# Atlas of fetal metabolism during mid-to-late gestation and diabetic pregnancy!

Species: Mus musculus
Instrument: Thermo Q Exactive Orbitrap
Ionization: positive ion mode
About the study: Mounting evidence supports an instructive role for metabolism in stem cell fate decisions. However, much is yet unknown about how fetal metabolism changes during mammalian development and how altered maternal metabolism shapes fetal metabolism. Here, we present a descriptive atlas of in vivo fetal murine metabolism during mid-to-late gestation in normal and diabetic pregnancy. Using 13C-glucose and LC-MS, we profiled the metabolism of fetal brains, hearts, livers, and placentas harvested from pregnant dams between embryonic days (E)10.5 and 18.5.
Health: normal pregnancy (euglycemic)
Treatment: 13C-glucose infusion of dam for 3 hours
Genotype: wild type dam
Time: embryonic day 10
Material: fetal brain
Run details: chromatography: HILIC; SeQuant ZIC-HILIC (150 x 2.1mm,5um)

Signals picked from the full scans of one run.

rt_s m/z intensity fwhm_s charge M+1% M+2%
983 706.8395 8.6e3 20 - - -
983 177.1484 7.7e3 458 - - -
986 590.8549 4.7e4 31 - - -
986 801.3117 2.0e4 23 - - -
986 707.8097 1.7e4 23 - - -
986 770.3112 1.1e4 23 - - -
986 980.2672 8.0e3 13 - - -
989 842.8021 7.1e4 27 1 19 -
989 926.7840 7.0e4 27 - - -
989 853.7927 5.0e4 27 - - -
989 937.7752 4.2e4 23 - - -
989 142.0054 3.0e4 106 - - -
989 780.8004 2.6e4 27 - - -
989 948.7642 2.2e4 23 - - -
989 844.7730 2.2e4 27 - - -
989 675.3388 2.0e4 27 - - -
989 885.2947 1.9e4 23 2 112 -
989 405.1987 1.4e4 58 - - -
989 874.3028 1.2e4 23 - - -
989 129.0910 8.6e3 135 - - -
989 117.0912 6.5e3 234 - - -
993 884.7929 1.4e5 27 1 15 -
993 758.8196 8.9e4 31 1 14 -
993 128.9479 7.9e4 13 - - -
993 705.8374 7.8e4 31 - - -
993 663.8464 7.6e4 31 - - -
993 769.8105 5.9e4 31 - - -
993 256.0584 5.9e4 34 - - -
993 747.8286 5.5e4 31 - - -
993 906.7748 5.4e4 30 - - -
993 789.8199 5.3e4 23 - - -
993 811.8015 4.3e4 31 1 26 -
993 696.8189 3.5e4 23 - - -
993 559.8552 2.9e4 31 - - -
993 250.9325 2.8e4 58 - - -
993 228.9507 2.7e4 61 - - -
993 759.3210 2.3e4 27 2 52 -
993 717.3300 2.2e4 23 2 99 -
993 843.3030 2.1e4 27 2 64 -
993 537.8733 2.0e4 31 - - -
